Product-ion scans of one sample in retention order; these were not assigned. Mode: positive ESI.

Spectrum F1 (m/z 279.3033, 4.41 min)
120.1483 ... 2; 149.1215 ... 100; 167.1167 ... 2; 201.2053 ... 17; 203.2419 ... 2; 204.2419 ... 2; 205.1166 ... 43; 215.0617 ... 2;
217.2075 ... 7; 219.1608 ... 58; 223.1049 ... 3; 233.2144 ... 3; 243.1344 ... 5; 261.1894 ... 18

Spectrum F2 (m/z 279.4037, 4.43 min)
109.0543 ... 4; 149.1259 ... 100; 191.0914 ... 4; 201.0693 ... 8; 205.1478 ... 25; 219.1210 ... 74; 223.2532 ... 5; 243.1005 ... 3;
244.0540 ... 2; 251.2106 ... 5; 261.2178 ... 13; 263.2421 ... 3

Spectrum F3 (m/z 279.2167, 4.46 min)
149.1289 ... 100; 204.0592 ... 3; 205.1424 ... 40; 217.2172 ... 2; 219.1039 ... 62; 221.1796 ... 3; 232.1916 ... 3; 243.1901 ... 8;
261.2016 ... 13; 262.2111 ... 1

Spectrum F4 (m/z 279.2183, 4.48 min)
121.1170 ... 4; 149.1328 ... 100; 201.1628 ... 6; 203.8710 ... 2; 205.1605 ... 40; 217.1166 ... 1; 219.1599 ... 62; 233.1168 ... 3;
261.1429 ... 3; 261.3280 ... 3; 264.1482 ... 2

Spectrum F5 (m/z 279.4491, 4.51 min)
149.1520 ... 100; 191.0855 ... 2; 201.1186 ... 14; 204.8345 ... 17; 205.1564 ... 31; 217.2017 ... 4; 219.1189 ... 81; 223.1637 ... 10;
233.1570 ... 5; 243.1951 ... 6; 252.1481 ... 2; 260.8984 ... 5; 261.1528 ... 6

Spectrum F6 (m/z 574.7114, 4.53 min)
163.1671 ... 3; 179.2106 ... 2; 187.1483 ... 2; 193.1646 ... 4; 199.1578 ... 7; 215.1892 ... 6; 217.1497 ... 14; 223.1727 ... 7;
233.2143 ... 6; 240.1167 ... 2; 241.1593 ... 21; 245.1894 ... 5; 259.1289 ... 37; 263.2265 ... 39; 271.0730 ... 5; 277.1096 ... 9;
277.2640 ... 3; 295.1664 ... 100; 325.1408 ... 4; 358.7105 ... 2; 363.1499 ... 2; 379.8044 ... 6; 393.8007 ... 3; 395.2467 ... 19;
457.0555 ... 6; 538.2775 ... 3; 556.3068 ... 3; 557.3693 ... 2

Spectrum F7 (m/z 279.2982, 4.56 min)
149.1156 ... 100; 167.0543 ... 4; 187.1156 ... 2; 200.1170 ... 4; 205.1445 ... 46; 215.1799 ... 2; 219.1517 ... 76; 223.1799 ... 2;
243.1484 ... 9; 261.2189 ... 20

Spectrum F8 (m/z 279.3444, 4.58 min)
149.0898 ... 100; 161.1794 ... 2; 171.1792 ... 2; 191.0262 ... 1; 199.2104 ... 4; 201.1003 ... 7; 205.1041 ... 55; 206.1791 ... 3;
215.2104 ... 4; 219.1077 ... 77; 223.2108 ... 3; 225.1168 ... 3; 233.1872 ... 5; 261.1851 ... 14; 263.1169 ... 1

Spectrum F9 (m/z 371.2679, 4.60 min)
123.0535 ... 2; 131.1740 ... 10; 147.1739 ... 100; 153.1795 ... 8; 172.0223 ... 3; 175.1790 ... 4; 178.1155 ... 9; 191.2083 ... 16;
227.2421 ... 8; 231.2359 ... 17; 235.2733 ... 9; 240.8413 ... 15; 241.2398 ... 46; 247.1170 ... 9; 249.2108 ... 7; 259.2535 ... 77;
264.2025 ... 11; 279.2102 ... 2; 281.1773 ... 2; 308.1170 ... 8; 311.1784 ... 3; 313.2733 ... 3; 326.1173 ... 6; 334.2419 ... 4;
341.1796 ... 4; 353.2321 ... 15; 354.9948 ... 38; 355.2049 ... 16

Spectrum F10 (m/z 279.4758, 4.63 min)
105.0851 ... 1; 109.0859 ... 2; 149.1573 ... 100; 156.1483 ... 4; 157.1483 ... 2; 167.1483 ... 3; 175.0544 ... 2; 191.1448 ... 2;
197.0547 ... 5; 201.1242 ... 10; 205.1454 ... 37; 215.1413 ... 7; 219.0845 ... 68; 219.2661 ... 4; 220.1167 ... 2; 223.1965 ... 6;
243.2421 ... 1; 247.1480 ... 3; 261.1708 ... 10

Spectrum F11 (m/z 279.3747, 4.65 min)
149.1420 ... 100; 166.9868 ... 3; 191.1347 ... 2; 197.2422 ... 3; 201.1142 ... 25; 203.0541 ... 2; 205.1552 ... 70; 219.1443 ... 84;
223.1797 ... 3; 233.1171 ... 2; 242.1810 ... 2; 243.2007 ... 2; 251.2733 ... 3; 261.2109 ... 5

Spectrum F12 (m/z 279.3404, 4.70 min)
149.1258 ... 100; 201.1302 ... 5; 203.8671 ... 4; 205.1611 ... 30; 219.1407 ... 68; 233.1170 ... 3; 251.2423 ... 2; 261.1158 ... 3;
262.1793 ... 2

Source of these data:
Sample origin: Chlosyne lacinia
Preparation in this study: Freeze-dried samples extracted with MeOH:H2O 7:3 with hydrocortisone internal standard; C18 column, water/acetonitrile with 0.1% formic acid gradient; Bruker amaZon SL ion trap, positive mode.
Study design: Plant-insect interaction between Tithonia diversifolia and the butterfly Chlosyne lacinia was profiled by untargeted LC-MS/MS. Extracts of plant leaves and of insect feces, larvae, pupae, butterflies and eggs were compared to follow how plant metabolites are processed.
Method: positive mode, ion trap
Extract: methanol:water 7:3
Material: feces
Data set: C.lacinia e T. diversifolia
MassIVE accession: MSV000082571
